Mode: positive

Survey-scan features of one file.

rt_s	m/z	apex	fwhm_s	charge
90	391.985	3.1e1	3	-
91	229.163	3.5e1	6	-
92	169.019	1.3e1	2	-
93	112.963	1.2e1	4	-
94	158.964	4.9e1	4	-
94	114.974	1.3e1	4	-
94	153.052	7.8e0	4	-
94	170.088	1.2e1	3	-
94	184.987	8.1e0	4	-
95	113.969	3.1e1	7	-
95	128.957	2.9e1	6	-
95	381.096	1.5e1	6	-
95	229.984	8.1e0	6	-
97	113.966	2.5e1	11	-
97	145.935	9.9e0	5	-
97	228.974	3.7e1	5	-
98	186.958	1.0e1	4	-
98	143.967	1.7e1	3	-
98	263.970	7.1e0	4	-
99	182.086	1.8e1	4	-
99	643.174	1.8e1	5	-
99	158.006	1.1e1	4	-
99	145.961	8.2e0	6	-
100	166.065	2.6e1	5	-
100	182.089	2.0e1	7	-
100	514.124	1.6e1	5	-
101	121.067	1.8e1	6	-
101	114.971	1.4e1	8	-
101	143.039	1.1e1	6	-
101	301.997	7.1e0	5	-
101	323.082	1.3e1	5	-
101	139.002	1.2e1	3	-
102	135.952	9.1e0	10	-
106	186.963	2.1e1	6	-
106	229.163	8.1e0	4	-
106	143.965	1.5e1	9	-
107	514.141	1.7e1	2	-
107	117.937	1.6e1	5	-
107	111.032	8.1e0	4	-
108	145.934	2.2e1	9	-
